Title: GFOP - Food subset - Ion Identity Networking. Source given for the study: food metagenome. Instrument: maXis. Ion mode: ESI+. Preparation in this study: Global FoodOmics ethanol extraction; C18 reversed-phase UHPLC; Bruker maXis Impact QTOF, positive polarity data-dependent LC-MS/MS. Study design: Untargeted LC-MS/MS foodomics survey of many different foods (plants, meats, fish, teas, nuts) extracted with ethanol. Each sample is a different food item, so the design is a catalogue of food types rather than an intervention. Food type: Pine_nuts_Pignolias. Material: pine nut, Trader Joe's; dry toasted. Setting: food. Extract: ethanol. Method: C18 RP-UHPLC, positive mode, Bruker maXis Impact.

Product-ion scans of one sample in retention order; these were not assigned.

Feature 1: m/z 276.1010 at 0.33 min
30-100%: 141.0113	200.0849
10-30%: 185.0615	201.0899
0-10%: 125.0170	142.0175	157.0076	244.0752

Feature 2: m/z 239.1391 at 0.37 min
30-100%: 239.1379
10-30%: 128.1056
0-10%: 84.0805	98.9706	126.0936	132.9567	144.0975	194.0826	196.0970	211.1456

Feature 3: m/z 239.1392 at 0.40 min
30-100%: 239.1386
10-30%: 84.0810	128.1085	144.1015	196.0953
0-10%: 126.0908	150.0940	194.0809

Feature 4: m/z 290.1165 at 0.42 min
30-100%: 141.0109	200.0852
10-30%: 185.0606	201.0912
0-10%: 127.0380	244.0708

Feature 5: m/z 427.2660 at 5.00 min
30-100%: 427.2670
10-30%: 425.2528
0-10%: 137.0594

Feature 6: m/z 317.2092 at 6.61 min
30-100%: 154.9419	190.9628	317.2090
10-30%: 136.9310	172.9514	210.9675	228.9790	246.9887
0-10%: 81.0708	95.0825	136.9079	149.0607	192.9589	208.9726	230.9948	237.0280	255.0336	280.9726	298.9834

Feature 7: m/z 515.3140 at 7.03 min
30-100%: 104.1072	459.2493
10-30%: 146.9814	313.2740	460.2529	478.3306
0-10%: 86.0969	184.0728	314.2785	485.7786	515.3145

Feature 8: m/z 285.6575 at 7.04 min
30-100%: 104.1056	184.0744	216.9790
10-30%: 86.0964	112.9906	118.9208	124.9999	131.0004	136.9323	149.0121	154.9411	162.9471	163.0158	167.0199	172.9507	180.9588	185.0799	190.9637	198.9700	228.9793	258.0347
0-10%: 167.0467	210.9680	246.9900

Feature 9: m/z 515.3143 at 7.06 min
30-100%: 104.1070	459.2487
10-30%: 146.9819	184.0746	313.2757	460.2538
0-10%: 86.0976	314.2799	478.3259	515.3123

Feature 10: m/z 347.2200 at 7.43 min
30-100%: 347.2196
10-30%: 184.0730
0-10%: 124.9991

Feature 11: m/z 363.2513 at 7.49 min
30-100%: 307.2648	363.2497
10-30%: 361.1933
0-10%: 95.0884	308.2643

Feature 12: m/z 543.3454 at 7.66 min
30-100%: 104.1074	487.2811
10-30%: 146.9816	341.3052	488.2841	506.3624	543.3458
0-10%: 86.0966	184.0738	507.3674	513.8072	514.3110

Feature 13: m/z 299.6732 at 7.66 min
30-100%: 104.1069	112.9910	131.0016	180.9576	184.0728	198.9692	216.9760	228.9803
10-30%: 125.0010	136.9327	139.0271	154.9428	167.0246	172.9503	185.0784	190.9626
0-10%: 149.0119	162.9470	226.0150	258.0381

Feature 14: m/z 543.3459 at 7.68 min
30-100%: 104.1077	487.2800
10-30%: 146.9805	341.3053	488.2840
0-10%: 86.0975	184.0733	506.3598	513.8098	543.3441

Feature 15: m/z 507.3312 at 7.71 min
30-100%: 367.3243	368.3245	507.3336
10-30%: 336.3320
0-10%: 155.0111	184.0753

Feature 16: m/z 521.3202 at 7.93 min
30-100%: 184.0732
10-30%: 198.1249
0-10%: 95.0599	104.1075	124.9999	154.1316

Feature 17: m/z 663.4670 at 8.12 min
30-100%: 663.4667
10-30%: 184.0722
0-10%: 165.0937	247.2071	291.2274	337.2038	519.4257	661.4209

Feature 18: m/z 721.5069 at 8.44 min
30-100%: 721.5103
10-30%: 184.0750	718.4894	719.5036
0-10%: 185.0787	391.2901	551.5113	577.5206

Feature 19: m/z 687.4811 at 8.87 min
30-100%: 687.4855
10-30%: 685.4709
0-10%: 184.0756	282.2801	353.2314	409.2577	410.2583

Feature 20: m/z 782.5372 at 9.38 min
30-100%: 184.0741	623.5059
10-30%: 624.5100
0-10%: 185.0787	317.2467	335.2595	337.2779	625.5121	780.5620

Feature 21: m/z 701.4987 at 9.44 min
30-100%: 701.4982
10-30%: 699.4796
0-10%: 184.0784	337.2717	367.2067	367.2487	423.2784	601.5242	699.9838

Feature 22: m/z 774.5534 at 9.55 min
30-100%: 184.0735
10-30%: 599.5067	756.5552
0-10%: 185.0766	600.5085	757.5596

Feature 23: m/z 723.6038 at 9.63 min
30-100%: 723.6036
10-30%: 184.0737
0-10%: 337.2770	551.5185	632.4216	720.5167	721.4519

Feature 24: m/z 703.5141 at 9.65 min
30-100%: 701.4988	703.5140
10-30%: 367.2471
0-10%: 365.2299	368.2531	384.3246	401.3555	423.2743	665.5967

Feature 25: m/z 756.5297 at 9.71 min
30-100%: 184.0737
10-30%: 599.5056	600.5081	615.5018
0-10%: 185.0785	277.2158	597.4904	616.5043	617.5133	754.5475

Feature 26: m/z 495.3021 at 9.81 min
30-100%: 495.3019
10-30%: 494.5672
0-10%: 495.5707	495.6779

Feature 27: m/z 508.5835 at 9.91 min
30-100%: 508.5838
0-10%: 270.3181

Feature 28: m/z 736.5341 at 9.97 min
30-100%: 736.5354
0-10%: 107.0866	184.0733	262.2554	282.2792	304.2655	335.2582	482.3078	554.5195	555.4389	574.4899	575.5007	592.5043	595.4727	596.4755	597.4851	733.5294

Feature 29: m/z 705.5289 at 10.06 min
30-100%: 184.0739	703.5117	705.5260
0-10%: 223.0628	337.2758	355.0702	356.0746	365.2329	423.2708	430.0994	702.5051

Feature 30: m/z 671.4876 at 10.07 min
30-100%: 671.4868
0-10%: 95.0852	195.1030	259.2036	313.2725	333.2043	335.2214	336.2246	337.2269	337.2753	389.2353	391.2485	392.2531	393.2646	529.3491	557.3754	573.4967	575.4986	581.3856	582.3878	650.4610	651.4352	668.4092	668.4611	669.3348	669.4634	669.9310

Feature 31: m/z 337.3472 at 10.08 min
30-100%: 95.0845	109.1015	337.3462
10-30%: 88.0757	123.1200	267.2679

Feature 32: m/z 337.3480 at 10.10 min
30-100%: 95.0846	337.3465
10-30%: 79.0553	137.1335	335.2205

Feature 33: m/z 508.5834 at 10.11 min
30-100%: 508.5835
0-10%: 229.1450

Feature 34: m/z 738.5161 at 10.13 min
30-100%: 597.4897	598.4935
10-30%: 599.4976
0-10%: 263.2369	304.2650	306.2799	601.5218

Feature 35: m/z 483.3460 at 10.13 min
30-100%: 483.3445
10-30%: 217.0467	437.3401	468.3249
0-10%: 235.0618	438.3455	468.2639	469.3257	480.5138

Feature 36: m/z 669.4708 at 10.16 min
30-100%: 581.3840	669.4713
10-30%: 582.3863	651.4602	667.4041	667.4538
0-10%: 211.0555	247.1300	266.1140	295.1444	303.1562	305.1347	317.2088	331.1907	333.2051	335.2194	389.2354	391.2448	416.2470	429.2600	500.3435	529.3520	530.3619	569.3846	583.3907	623.4335	652.4599

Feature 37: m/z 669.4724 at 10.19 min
30-100%: 581.3828	582.3873	667.4572	669.4718
10-30%: 333.2027	337.2752	651.4548
0-10%: 245.1164	331.1903	335.2215	389.2319	431.2751	486.3319	583.3909	649.4455	652.4703

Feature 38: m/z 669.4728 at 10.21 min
30-100%: 581.3827	582.3862	667.4551	669.4717
10-30%: 337.2731	651.4634	667.4114
0-10%: 331.1932	333.2044	389.2319	431.2808	486.3340	583.3966	652.4602

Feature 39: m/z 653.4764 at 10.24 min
30-100%: 653.4784
10-30%: 651.4637
0-10%: 184.0703	299.1920	317.2088	319.2287	337.2815	375.2451	650.4478

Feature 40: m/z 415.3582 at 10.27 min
30-100%: 151.0757	177.0906
10-30%: 191.1066
0-10%: 123.0815	135.0821	152.0768	163.1100	178.0948	205.1237
